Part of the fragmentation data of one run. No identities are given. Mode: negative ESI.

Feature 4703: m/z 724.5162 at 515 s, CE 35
mz 595.163 intens 8
mz 538.884 intens 7
mz 511.880 intens 8
mz 474.118 intens 7
mz 382.846 intens 7
mz 369.747 intens 6
mz 243.029 intens 6
mz 160.148 intens 8
mz 158.976 intens 100
mz 120.928 intens 6
mz 115.921 intens 68
mz 110.976 intens 7
mz 100.934 intens 84

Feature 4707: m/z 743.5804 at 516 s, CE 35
mz 697.618 intens 64
mz 697.379 intens 100
mz 664.726 intens 41
mz 403.299 intens 49
mz 397.206 intens 45
mz 186.967 intens 35
mz 141.075 intens 26
mz 131.923 intens 27
mz 128.134 intens 29
mz 122.099 intens 32
mz 113.986 intens 24
mz 112.110 intens 24
mz 87.885 intens 22

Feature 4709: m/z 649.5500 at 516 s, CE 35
mz 639.989 intens 41
mz 613.392 intens 100
mz 571.012 intens 47
mz 564.533 intens 53
mz 523.857 intens 44
mz 453.488 intens 46
mz 357.755 intens 43
mz 276.724 intens 51
mz 169.828 intens 49
mz 122.124 intens 47
mz 122.117 intens 47
mz 84.008 intens 63

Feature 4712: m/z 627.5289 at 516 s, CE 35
mz 259.599 intens 7
mz 187.422 intens 7
mz 173.409 intens 100
mz 173.399 intens 27
mz 146.452 intens 8
mz 134.483 intens 8
mz 122.257 intens 9
mz 119.382 intens 9
mz 104.812 intens 11
mz 104.808 intens 8
mz 94.190 intens 8
mz 84.694 intens 7
mz 81.960 intens 7
mz 79.807 intens 8

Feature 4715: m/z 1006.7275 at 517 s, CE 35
mz 1006.728 intens 100
mz 844.676 intens 24
mz 776.633 intens 2
mz 768.267 intens 2
mz 754.372 intens 2
mz 674.742 intens 3
mz 616.468 intens 15
mz 602.454 intens 4
mz 587.041 intens 3
mz 430.434 intens 2
mz 259.021 intens 4
mz 225.214 intens 3
mz 111.862 intens 2
mz 111.858 intens 2

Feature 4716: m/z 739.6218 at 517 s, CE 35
mz 739.621 intens 100
mz 667.601 intens 6
mz 642.656 intens 2
mz 639.565 intens 3
mz 619.068 intens 2
mz 455.315 intens 3
mz 372.952 intens 2
mz 294.032 intens 3
mz 293.173 intens 3
mz 271.867 intens 2
mz 254.093 intens 2
mz 221.154 intens 2
mz 152.914 intens 2
mz 143.951 intens 2

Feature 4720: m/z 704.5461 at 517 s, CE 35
mz 543.434 intens 28
mz 515.856 intens 30
mz 390.191 intens 26
mz 384.422 intens 27
mz 370.099 intens 25
mz 139.007 intens 100
mz 127.842 intens 25
mz 100.979 intens 25

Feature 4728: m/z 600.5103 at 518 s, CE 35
mz 600.511 intens 100
mz 587.574 intens 32
mz 508.328 intens 41
mz 480.293 intens 42
mz 464.273 intens 42
mz 317.395 intens 31
mz 267.331 intens 31
mz 181.882 intens 29
mz 159.921 intens 31
mz 156.875 intens 29
mz 127.849 intens 32
mz 107.059 intens 28

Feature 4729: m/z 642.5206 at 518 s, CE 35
mz 642.521 intens 18
mz 606.545 intens 18
mz 596.560 intens 39
mz 596.370 intens 100
mz 556.010 intens 12
mz 506.321 intens 68
mz 505.321 intens 19
mz 466.880 intens 11
mz 464.274 intens 75
mz 463.272 intens 32
mz 310.929 intens 9
mz 253.152 intens 10
mz 189.923 intens 9

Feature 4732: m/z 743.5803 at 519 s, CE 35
mz 697.614 intens 41
mz 697.381 intens 100
mz 430.480 intens 28
mz 263.181 intens 24
mz 260.086 intens 33
mz 230.952 intens 23
mz 212.803 intens 23
mz 194.848 intens 20
mz 184.833 intens 25
mz 167.085 intens 21
mz 135.036 intens 20

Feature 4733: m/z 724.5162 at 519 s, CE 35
mz 700.404 intens 10
mz 630.726 intens 10
mz 535.988 intens 10
mz 321.928 intens 10
mz 220.235 intens 9
mz 158.976 intens 100
mz 115.921 intens 56
mz 114.054 intens 10
mz 104.059 intens 11
mz 102.898 intens 9
mz 100.934 intens 95

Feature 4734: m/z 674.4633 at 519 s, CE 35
mz 607.943 intens 42
mz 558.409 intens 100
mz 424.171 intens 48
mz 327.343 intens 44
mz 306.308 intens 41
mz 184.136 intens 33
mz 104.045 intens 31

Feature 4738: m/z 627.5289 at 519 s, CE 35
mz 535.376 intens 100
mz 444.258 intens 85
mz 407.679 intens 76
mz 384.080 intens 73
mz 359.924 intens 90
mz 226.214 intens 77
mz 169.084 intens 67
mz 90.014 intens 66
mz 83.971 intens 83
mz 79.074 intens 66

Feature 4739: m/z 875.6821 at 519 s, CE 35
mz 815.661 intens 100
mz 761.604 intens 17
mz 694.725 intens 10
mz 585.575 intens 10
mz 559.012 intens 11
mz 542.225 intens 10
mz 392.329 intens 10
mz 209.105 intens 8
mz 172.059 intens 7
mz 168.042 intens 14
mz 152.857 intens 7
mz 140.868 intens 8
mz 122.069 intens 8
mz 112.985 intens 18

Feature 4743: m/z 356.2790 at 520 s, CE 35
mz 356.279 intens 100
mz 341.178 intens 14
mz 305.283 intens 17
mz 183.199 intens 16
mz 164.128 intens 15

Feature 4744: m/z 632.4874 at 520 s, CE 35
mz 528.451 intens 4
mz 356.279 intens 100
mz 342.185 intens 3
mz 342.047 intens 4
mz 308.047 intens 4
mz 249.078 intens 3
mz 166.120 intens 3
mz 84.027 intens 4

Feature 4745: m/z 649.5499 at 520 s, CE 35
mz 155.112 intens 74
mz 133.847 intens 66
mz 84.071 intens 57
mz 84.009 intens 100

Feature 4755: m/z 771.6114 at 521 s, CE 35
mz 725.605 intens 100
mz 681.619 intens 3
mz 653.585 intens 7
mz 387.287 intens 3
mz 295.262 intens 4

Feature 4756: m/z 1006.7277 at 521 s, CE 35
mz 1006.727 intens 100
mz 942.786 intens 4
mz 844.676 intens 19
mz 618.954 intens 3
mz 616.467 intens 6
mz 602.454 intens 4
mz 584.658 intens 3
mz 259.020 intens 4
mz 229.788 intens 3
mz 169.834 intens 2
mz 147.025 intens 2
mz 114.912 intens 2
mz 113.871 intens 2
mz 111.862 intens 2

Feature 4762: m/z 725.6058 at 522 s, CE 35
mz 725.612 intens 100
mz 707.600 intens 5
mz 653.587 intens 7
mz 640.509 intens 4
mz 516.889 intens 4
mz 319.194 intens 3
mz 279.233 intens 4
mz 232.251 intens 3
mz 199.824 intens 3

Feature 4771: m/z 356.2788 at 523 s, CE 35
mz 356.279 intens 100
mz 288.149 intens 27
mz 146.954 intens 24
mz 132.170 intens 26
mz 112.971 intens 27

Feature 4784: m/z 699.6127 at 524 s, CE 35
mz 653.590 intens 100
mz 615.274 intens 51
mz 284.071 intens 53
mz 239.255 intens 55
mz 167.193 intens 49
mz 145.827 intens 62

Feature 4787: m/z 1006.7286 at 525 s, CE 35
mz 1006.727 intens 100
mz 847.657 intens 3
mz 844.675 intens 15
mz 616.467 intens 8
mz 602.453 intens 7
mz 119.098 intens 2
mz 111.862 intens 3
mz 103.957 intens 2

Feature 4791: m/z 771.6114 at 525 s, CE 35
mz 725.606 intens 100
mz 681.616 intens 5
mz 523.133 intens 4
mz 510.767 intens 3
mz 471.885 intens 3
mz 389.788 intens 4
mz 361.361 intens 3
mz 296.266 intens 32
mz 295.262 intens 40
mz 268.910 intens 4
mz 167.874 intens 3
mz 165.030 intens 4
mz 122.088 intens 4

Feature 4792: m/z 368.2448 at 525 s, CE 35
mz 324.092 intens 100
mz 296.096 intens 33
mz 224.076 intens 67
mz 199.044 intens 26
mz 178.198 intens 19
mz 100.886 intens 16

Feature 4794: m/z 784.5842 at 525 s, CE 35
mz 784.583 intens 60
mz 295.262 intens 100
mz 112.985 intens 7

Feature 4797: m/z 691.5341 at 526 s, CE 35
mz 646.531 intens 100
mz 645.531 intens 4
mz 628.520 intens 79
mz 402.183 intens 3
mz 325.294 intens 3

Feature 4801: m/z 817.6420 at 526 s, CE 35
mz 757.621 intens 100
mz 752.462 intens 16
mz 686.868 intens 17
mz 600.119 intens 16
mz 595.274 intens 18
mz 593.578 intens 17
mz 579.350 intens 20
mz 489.013 intens 15
mz 304.349 intens 17
mz 218.859 intens 15
mz 216.211 intens 14
mz 205.094 intens 15
mz 141.186 intens 13

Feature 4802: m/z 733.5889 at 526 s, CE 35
mz 692.715 intens 21
mz 687.577 intens 98
mz 687.433 intens 58
mz 627.517 intens 100
mz 597.382 intens 23
mz 555.336 intens 41
mz 554.332 intens 22
mz 553.338 intens 25
mz 515.246 intens 20
mz 465.283 intens 28
mz 462.288 intens 22
mz 458.899 intens 23
mz 380.417 intens 19
mz 365.673 intens 20

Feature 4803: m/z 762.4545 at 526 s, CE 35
mz 514.984 intens 94
mz 355.738 intens 100
mz 281.044 intens 98
mz 199.959 intens 86
mz 153.893 intens 69
mz 147.865 intens 61
mz 140.044 intens 71
mz 129.997 intens 65

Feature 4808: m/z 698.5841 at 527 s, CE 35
mz 698.588 intens 100
mz 442.951 intens 25
mz 331.682 intens 25
mz 234.148 intens 29
mz 200.172 intens 29
mz 109.908 intens 23
mz 107.955 intens 23
mz 96.992 intens 25

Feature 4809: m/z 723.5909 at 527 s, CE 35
mz 723.595 intens 100
mz 495.863 intens 78
mz 427.743 intens 64
mz 230.232 intens 58
mz 217.927 intens 73
mz 106.095 intens 57
mz 90.928 intens 60

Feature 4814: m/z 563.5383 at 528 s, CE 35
mz 563.539 intens 100
mz 410.840 intens 15
mz 281.247 intens 17
mz 269.248 intens 29
mz 267.232 intens 19
mz 249.025 intens 16
mz 183.058 intens 15
mz 158.975 intens 18
mz 158.824 intens 14
mz 141.941 intens 15
mz 100.933 intens 16
mz 99.035 intens 16

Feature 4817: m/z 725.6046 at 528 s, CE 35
mz 383.874 intens 19
mz 299.750 intens 16
mz 280.237 intens 55
mz 279.233 intens 100
mz 249.052 intens 21
mz 215.175 intens 17
mz 200.037 intens 15
mz 184.958 intens 18
mz 158.976 intens 18
mz 129.999 intens 15
mz 117.088 intens 16
mz 112.986 intens 89

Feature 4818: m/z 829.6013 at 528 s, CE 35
mz 753.364 intens 79
mz 693.411 intens 72
mz 592.352 intens 80
mz 283.264 intens 100
mz 255.231 intens 94
mz 181.208 intens 64
mz 178.160 intens 60
mz 174.873 intens 55

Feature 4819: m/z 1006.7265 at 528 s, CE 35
mz 1006.726 intens 100
mz 973.375 intens 7
mz 954.013 intens 6
mz 942.778 intens 8
mz 844.678 intens 18
mz 763.348 intens 7
mz 663.007 intens 6
mz 616.471 intens 8
mz 597.255 intens 8
mz 555.420 intens 7
mz 385.789 intens 6
mz 293.862 intens 6
mz 164.065 intens 5
mz 114.958 intens 5

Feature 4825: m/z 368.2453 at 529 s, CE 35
mz 324.092 intens 100
mz 296.096 intens 77
mz 279.978 intens 26
mz 268.066 intens 27
mz 224.076 intens 83
mz 174.886 intens 25
mz 122.160 intens 27
mz 71.963 intens 22

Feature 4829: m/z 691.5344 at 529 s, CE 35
mz 646.531 intens 100
mz 645.529 intens 5
mz 628.520 intens 76
mz 392.235 intens 4

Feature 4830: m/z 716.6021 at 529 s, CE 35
mz 670.601 intens 100
mz 636.628 intens 8
mz 385.903 intens 8
mz 374.292 intens 30
mz 348.898 intens 8
mz 287.155 intens 8
mz 270.336 intens 8
mz 218.924 intens 8
mz 167.987 intens 7
mz 84.885 intens 7

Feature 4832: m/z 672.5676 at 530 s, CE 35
mz 672.569 intens 100
mz 656.551 intens 86
mz 585.259 intens 86
mz 483.048 intens 79
mz 357.681 intens 86
mz 344.154 intens 79
mz 340.760 intens 98
mz 291.742 intens 75
mz 262.950 intens 77
mz 207.178 intens 77
mz 190.137 intens 82

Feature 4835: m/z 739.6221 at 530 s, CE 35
mz 739.622 intens 100
mz 667.602 intens 14
mz 549.871 intens 6
mz 474.560 intens 5
mz 361.238 intens 6
mz 336.327 intens 5
mz 304.712 intens 5
mz 293.174 intens 9
mz 236.104 intens 5
mz 235.816 intens 5
mz 228.830 intens 5
mz 135.006 intens 4
mz 99.053 intens 3

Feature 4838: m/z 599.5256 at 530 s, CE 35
mz 578.851 intens 34
mz 553.320 intens 57
mz 509.123 intens 30
mz 508.311 intens 35
mz 463.272 intens 100
mz 137.109 intens 29
mz 105.971 intens 30

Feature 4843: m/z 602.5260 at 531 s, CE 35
mz 380.745 intens 88
mz 286.087 intens 85
mz 204.977 intens 92
mz 155.943 intens 77
mz 152.166 intens 78
mz 149.194 intens 87
mz 122.076 intens 100

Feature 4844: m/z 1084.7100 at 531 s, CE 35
mz 970.714 intens 100
mz 819.364 intens 57
mz 801.149 intens 59
mz 696.726 intens 61
mz 485.852 intens 63
mz 416.037 intens 54
mz 277.343 intens 64
mz 245.113 intens 57
mz 240.226 intens 56
mz 170.036 intens 45
mz 122.062 intens 57

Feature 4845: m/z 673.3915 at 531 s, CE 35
mz 517.934 intens 100
mz 500.912 intens 84
mz 482.410 intens 69
mz 148.130 intens 69

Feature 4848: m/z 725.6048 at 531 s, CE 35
mz 725.612 intens 100
mz 582.521 intens 6
mz 536.062 intens 7
mz 450.171 intens 6
mz 279.233 intens 55

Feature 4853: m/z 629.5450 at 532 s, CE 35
mz 593.913 intens 91
mz 583.291 intens 100
mz 577.229 intens 90
mz 421.234 intens 83
mz 236.791 intens 82
mz 219.021 intens 92
mz 185.213 intens 86
mz 174.955 intens 83
mz 170.920 intens 84
mz 117.037 intens 77
mz 99.115 intens 83

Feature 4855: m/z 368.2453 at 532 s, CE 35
mz 324.092 intens 100
mz 296.097 intens 63
mz 268.066 intens 25
mz 224.076 intens 74
mz 199.044 intens 33
mz 181.034 intens 21
mz 172.092 intens 18
mz 160.131 intens 21
mz 156.997 intens 23
mz 130.021 intens 18
mz 91.935 intens 20
mz 83.873 intens 19
mz 76.060 intens 18

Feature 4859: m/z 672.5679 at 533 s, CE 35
mz 672.569 intens 94
mz 636.479 intens 68
mz 567.852 intens 56
mz 494.311 intens 69
mz 355.075 intens 60
mz 285.015 intens 69
mz 260.794 intens 61
mz 165.181 intens 62
mz 137.027 intens 54
mz 122.061 intens 100

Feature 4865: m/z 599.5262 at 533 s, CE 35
mz 553.323 intens 29
mz 463.272 intens 100
mz 445.268 intens 16
mz 279.776 intens 18
mz 160.979 intens 16
mz 157.922 intens 18
mz 110.052 intens 16

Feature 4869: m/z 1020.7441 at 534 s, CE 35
mz 859.698 intens 100
mz 764.232 intens 20
mz 671.717 intens 19
mz 631.485 intens 25
mz 617.472 intens 23
mz 616.468 intens 22
mz 409.181 intens 16
mz 401.436 intens 20
mz 347.754 intens 17
mz 219.093 intens 17
mz 173.836 intens 13
mz 139.998 intens 13
mz 129.111 intens 13
mz 109.019 intens 11

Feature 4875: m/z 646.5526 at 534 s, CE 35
mz 573.074 intens 94
mz 500.092 intens 85
mz 482.832 intens 83
mz 391.997 intens 100
mz 244.910 intens 86
mz 153.064 intens 81
mz 129.115 intens 98
mz 128.135 intens 86

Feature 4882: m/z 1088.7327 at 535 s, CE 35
mz 1020.742 intens 100
mz 518.077 intens 8
mz 514.356 intens 10
mz 448.820 intens 8
mz 414.714 intens 9
mz 353.706 intens 9
mz 234.235 intens 8
mz 159.163 intens 7
mz 127.081 intens 5
mz 104.102 intens 4

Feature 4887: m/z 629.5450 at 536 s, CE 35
mz 236.029 intens 20
mz 185.005 intens 19
mz 173.411 intens 54
mz 173.402 intens 100
mz 170.913 intens 21
mz 153.706 intens 23
mz 147.334 intens 29
mz 147.324 intens 44
mz 147.315 intens 81
mz 147.305 intens 51
mz 147.296 intens 32
mz 145.725 intens 23
mz 122.196 intens 19
mz 84.228 intens 19

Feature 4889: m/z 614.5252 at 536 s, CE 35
mz 501.482 intens 94
mz 220.915 intens 100
mz 197.180 intens 87
mz 152.856 intens 80

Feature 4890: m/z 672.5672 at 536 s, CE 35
mz 545.382 intens 84
mz 494.310 intens 92
mz 440.313 intens 80
mz 403.217 intens 88
mz 382.140 intens 85
mz 237.729 intens 100
mz 178.124 intens 92
mz 171.133 intens 89
mz 158.026 intens 85
mz 136.100 intens 73

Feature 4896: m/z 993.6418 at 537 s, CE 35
mz 889.347 intens 36
mz 844.231 intens 34
mz 797.651 intens 76
mz 630.401 intens 42
mz 533.952 intens 41
mz 456.918 intens 39
mz 174.899 intens 30
mz 146.028 intens 34
mz 112.985 intens 100
mz 110.895 intens 21
mz 107.080 intens 21

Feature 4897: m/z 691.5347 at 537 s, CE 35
mz 646.531 intens 100
mz 628.578 intens 4
mz 628.520 intens 89
mz 580.930 intens 3
mz 569.476 intens 3
mz 342.744 intens 4
mz 276.004 intens 3
mz 112.985 intens 5

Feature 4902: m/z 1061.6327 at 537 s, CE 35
mz 1038.313 intens 87
mz 811.195 intens 90
mz 688.632 intens 76
mz 471.747 intens 81
mz 375.369 intens 81
mz 215.867 intens 71
mz 183.067 intens 74
mz 122.041 intens 61
mz 112.985 intens 100
mz 108.950 intens 44
mz 108.919 intens 57

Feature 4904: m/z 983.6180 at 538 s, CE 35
mz 816.127 intens 50
mz 797.650 intens 100
mz 517.387 intens 56
mz 433.128 intens 49
mz 316.809 intens 46
mz 255.798 intens 43
mz 114.076 intens 30

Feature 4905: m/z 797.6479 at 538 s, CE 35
mz 751.500 intens 39
mz 619.405 intens 100
mz 517.545 intens 35
mz 378.416 intens 29
mz 297.299 intens 28
mz 227.093 intens 26
mz 158.974 intens 31
mz 153.176 intens 28
mz 114.859 intens 18

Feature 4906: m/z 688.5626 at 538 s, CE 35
mz 688.562 intens 50
mz 652.586 intens 100
mz 642.590 intens 16
mz 642.385 intens 39
mz 552.334 intens 70
mz 462.284 intens 24
mz 415.371 intens 8
mz 406.207 intens 8
mz 355.320 intens 13
mz 309.314 intens 14
mz 277.748 intens 9
mz 122.121 intens 7
mz 105.074 intens 7
mz 93.095 intens 7

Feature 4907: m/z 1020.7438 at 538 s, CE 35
mz 1020.743 intens 100
mz 858.693 intens 24
mz 840.043 intens 5
mz 630.486 intens 9
mz 622.623 intens 4
mz 616.469 intens 8
mz 417.014 intens 4
mz 260.981 intens 4
mz 260.709 intens 4
mz 259.022 intens 4
mz 188.997 intens 3
mz 154.137 intens 3
mz 122.153 intens 3
mz 110.140 intens 2

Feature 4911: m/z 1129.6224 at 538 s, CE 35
mz 955.239 intens 84
mz 858.786 intens 77
mz 824.488 intens 78
mz 776.192 intens 77
mz 374.974 intens 70
mz 258.839 intens 100
mz 249.130 intens 71
mz 226.748 intens 65
mz 198.180 intens 74
mz 112.985 intens 57

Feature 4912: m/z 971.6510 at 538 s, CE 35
mz 929.264 intens 100
mz 791.175 intens 82
mz 782.981 intens 82
mz 757.259 intens 85
mz 660.410 intens 97
mz 567.639 intens 82
mz 379.335 intens 78
mz 303.320 intens 85
mz 227.965 intens 83
mz 159.982 intens 59
mz 157.934 intens 69
mz 100.878 intens 49

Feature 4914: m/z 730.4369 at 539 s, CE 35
mz 695.601 intens 26
mz 685.438 intens 100
mz 619.456 intens 6
mz 613.399 intens 6
mz 595.388 intens 46
mz 594.385 intens 14
mz 553.340 intens 65
mz 552.337 intens 15
mz 532.291 intens 6
mz 463.290 intens 53
mz 462.288 intens 34
mz 435.359 intens 10
mz 300.765 intens 6
mz 139.095 intens 5

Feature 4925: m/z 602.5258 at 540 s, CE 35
mz 554.189 intens 85
mz 465.912 intens 81
mz 440.534 intens 79
mz 223.232 intens 100
mz 193.068 intens 82
mz 189.178 intens 78
mz 89.966 intens 72

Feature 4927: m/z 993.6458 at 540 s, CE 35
mz 811.462 intens 28
mz 797.647 intens 50
mz 653.298 intens 33
mz 369.457 intens 33
mz 337.222 intens 34
mz 284.133 intens 28
mz 247.883 intens 28
mz 176.063 intens 24
mz 172.035 intens 23
mz 145.071 intens 25
mz 137.121 intens 22
mz 130.066 intens 22
mz 122.141 intens 23
mz 112.985 intens 100

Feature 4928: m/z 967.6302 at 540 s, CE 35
mz 820.007 intens 67
mz 771.635 intens 100
mz 761.722 intens 67
mz 673.328 intens 66
mz 521.691 intens 68
mz 356.183 intens 68
mz 347.659 intens 63
mz 336.139 intens 64
mz 271.730 intens 61
mz 199.097 intens 63
mz 112.985 intens 99
mz 108.982 intens 40

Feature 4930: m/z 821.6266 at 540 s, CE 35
mz 771.635 intens 100
mz 458.342 intens 8
mz 395.942 intens 9
mz 201.986 intens 7
mz 185.835 intens 8
mz 168.042 intens 9
mz 106.014 intens 6
mz 88.955 intens 4

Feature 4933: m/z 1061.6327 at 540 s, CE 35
mz 924.791 intens 94
mz 892.113 intens 96
mz 572.721 intens 100
mz 504.367 intens 99
mz 479.222 intens 92
mz 424.108 intens 84
mz 415.210 intens 81
mz 366.807 intens 80
mz 351.220 intens 86
mz 310.143 intens 81
mz 236.938 intens 97
mz 234.801 intens 79
mz 177.017 intens 65
mz 112.985 intens 88

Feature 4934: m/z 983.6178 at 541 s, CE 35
mz 797.649 intens 100
mz 759.928 intens 77
mz 392.772 intens 81
mz 126.843 intens 56
mz 116.917 intens 48
mz 108.080 intens 45

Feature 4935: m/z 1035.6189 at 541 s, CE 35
mz 987.474 intens 78
mz 849.847 intens 65
mz 609.020 intens 61
mz 585.046 intens 72
mz 561.916 intens 71
mz 495.009 intens 66
mz 410.298 intens 58
mz 351.770 intens 64
mz 349.776 intens 68
mz 253.211 intens 58
mz 248.959 intens 69
mz 204.241 intens 54
mz 125.905 intens 49
mz 112.985 intens 100

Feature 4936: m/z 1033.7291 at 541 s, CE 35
mz 1033.727 intens 100
mz 925.772 intens 10
mz 837.521 intens 13
mz 562.943 intens 9
mz 399.204 intens 7
mz 345.013 intens 8
mz 269.247 intens 57
mz 236.815 intens 8
mz 211.195 intens 6
mz 158.074 intens 6
mz 152.995 intens 9
mz 151.153 intens 6
mz 148.894 intens 6
mz 148.076 intens 7

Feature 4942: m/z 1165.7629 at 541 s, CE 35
mz 1037.851 intens 96
mz 740.398 intens 76
mz 711.239 intens 81
mz 667.012 intens 86
mz 431.684 intens 74
mz 397.650 intens 74
mz 317.916 intens 100
mz 316.114 intens 80
mz 193.231 intens 55
mz 163.913 intens 60
mz 147.170 intens 63
mz 143.114 intens 55
mz 135.053 intens 64
mz 123.107 intens 51

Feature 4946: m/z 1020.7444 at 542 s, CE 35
mz 1020.743 intens 100
mz 875.016 intens 5
mz 858.690 intens 20
mz 630.486 intens 5
mz 616.466 intens 11
mz 596.765 intens 5
mz 527.090 intens 5
mz 216.788 intens 3
mz 175.033 intens 4
mz 149.131 intens 3
mz 135.910 intens 3
mz 123.864 intens 3
mz 117.015 intens 3
mz 99.977 intens 2

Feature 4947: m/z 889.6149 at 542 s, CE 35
mz 771.639 intens 100
mz 505.789 intens 96
mz 274.318 intens 83
mz 184.062 intens 69
mz 121.985 intens 62
mz 102.956 intens 60

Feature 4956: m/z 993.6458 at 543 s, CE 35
mz 884.765 intens 78
mz 797.651 intens 100
mz 441.495 intens 83
mz 415.296 intens 74
mz 376.899 intens 76
mz 280.005 intens 69
mz 264.936 intens 67
mz 194.825 intens 61
mz 153.858 intens 53
mz 127.124 intens 48

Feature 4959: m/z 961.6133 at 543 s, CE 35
mz 844.081 intens 24
mz 367.000 intens 25
mz 236.390 intens 22
mz 196.622 intens 20
mz 173.409 intens 100
mz 173.400 intens 47
mz 170.222 intens 19
mz 161.490 intens 19
mz 147.342 intens 20
mz 147.333 intens 24
mz 147.324 intens 24
mz 147.315 intens 71
mz 147.305 intens 40
mz 147.296 intens 21

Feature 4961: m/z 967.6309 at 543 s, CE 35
mz 777.214 intens 50
mz 771.635 intens 96
mz 748.741 intens 53
mz 523.541 intens 61
mz 445.051 intens 54
mz 427.787 intens 59
mz 342.202 intens 51
mz 146.023 intens 40
mz 121.937 intens 36
mz 112.985 intens 100

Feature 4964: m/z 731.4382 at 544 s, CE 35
mz 685.620 intens 100
mz 685.438 intens 43
mz 684.618 intens 6
mz 595.388 intens 27
mz 594.383 intens 5
mz 553.340 intens 31
mz 552.339 intens 7
mz 463.290 intens 35
mz 462.288 intens 16
mz 376.242 intens 5
mz 375.295 intens 13
mz 374.292 intens 16
mz 130.051 intens 7
mz 118.051 intens 7

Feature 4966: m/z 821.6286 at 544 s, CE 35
mz 771.637 intens 100
mz 729.484 intens 18
mz 710.848 intens 18
mz 385.852 intens 17
mz 321.392 intens 16
mz 287.984 intens 19
mz 249.078 intens 15
mz 209.839 intens 19
mz 172.928 intens 13
mz 161.811 intens 14
mz 101.875 intens 10
mz 98.001 intens 9

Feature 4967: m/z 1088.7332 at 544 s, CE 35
mz 1020.744 intens 100
mz 725.785 intens 57
mz 670.728 intens 50
mz 449.480 intens 45
mz 372.047 intens 50
mz 301.123 intens 44
mz 255.764 intens 47
mz 233.056 intens 49
mz 209.954 intens 40
mz 136.881 intens 43
mz 122.081 intens 45

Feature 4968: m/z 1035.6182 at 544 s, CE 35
mz 902.667 intens 80
mz 701.651 intens 75
mz 632.328 intens 77
mz 509.388 intens 81
mz 465.820 intens 100
mz 354.174 intens 84
mz 215.101 intens 72
mz 184.122 intens 70
mz 165.795 intens 66

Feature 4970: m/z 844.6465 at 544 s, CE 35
mz 798.643 intens 100
mz 618.580 intens 10
mz 575.960 intens 7
mz 338.866 intens 6
mz 312.281 intens 6
mz 303.281 intens 6
mz 264.174 intens 6
mz 158.975 intens 11
mz 115.920 intens 4
mz 101.024 intens 6
mz 100.933 intens 12
mz 98.965 intens 3

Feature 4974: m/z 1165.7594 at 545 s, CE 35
mz 882.487 intens 89
mz 833.222 intens 100
mz 734.621 intens 73
mz 307.742 intens 74
mz 245.185 intens 83
mz 151.937 intens 66
mz 150.010 intens 61
mz 144.925 intens 56
mz 126.127 intens 54

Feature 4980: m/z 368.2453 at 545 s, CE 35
mz 324.092 intens 100
mz 296.097 intens 36
mz 262.971 intens 20
mz 257.723 intens 19
mz 257.077 intens 20
mz 224.076 intens 52
mz 171.964 intens 19
mz 95.133 intens 17
mz 84.952 intens 17
mz 74.997 intens 16

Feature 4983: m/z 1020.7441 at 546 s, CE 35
mz 1020.743 intens 100
mz 941.788 intens 12
mz 892.133 intens 11
mz 858.695 intens 24
mz 843.953 intens 10
mz 639.674 intens 9
mz 630.481 intens 10
mz 566.198 intens 10
mz 564.467 intens 10
mz 422.771 intens 9
mz 378.148 intens 9
mz 273.924 intens 9
mz 188.800 intens 9
mz 186.015 intens 9

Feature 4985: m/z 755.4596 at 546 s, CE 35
mz 709.455 intens 100
mz 706.153 intens 17
mz 643.940 intens 23
mz 619.402 intens 55
mz 577.358 intens 94
mz 240.913 intens 15
mz 179.151 intens 15
mz 166.951 intens 13
mz 125.936 intens 12
mz 122.128 intens 12
mz 112.947 intens 11
mz 109.886 intens 9
mz 86.950 intens 8

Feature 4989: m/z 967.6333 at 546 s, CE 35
mz 934.535 intens 82
mz 827.009 intens 74
mz 700.096 intens 69
mz 281.243 intens 70
mz 277.740 intens 71
mz 270.783 intens 74
mz 178.999 intens 53
mz 165.900 intens 68
mz 153.814 intens 56
mz 147.077 intens 52
mz 139.172 intens 54
mz 136.893 intens 55
mz 112.985 intens 100
mz 107.063 intens 42

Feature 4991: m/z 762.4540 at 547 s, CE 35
mz 594.388 intens 100
mz 446.714 intens 84
mz 362.359 intens 87
mz 327.851 intens 90
mz 308.343 intens 94
mz 239.012 intens 92
mz 165.954 intens 77
mz 160.809 intens 73
mz 126.931 intens 63
mz 119.011 intens 61
mz 117.914 intens 65
mz 110.865 intens 58
mz 109.950 intens 64
mz 97.023 intens 55

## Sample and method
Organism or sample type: Homo sapiens
Acquired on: Obitrap ID-X Tribrid
Sample: decomposition stage: Skeletonised; clinical group: deceased body donor; time: 219 days post-mortem; material: tibial bone; method: HILIC, negative ESI, metabolomics
Dataset: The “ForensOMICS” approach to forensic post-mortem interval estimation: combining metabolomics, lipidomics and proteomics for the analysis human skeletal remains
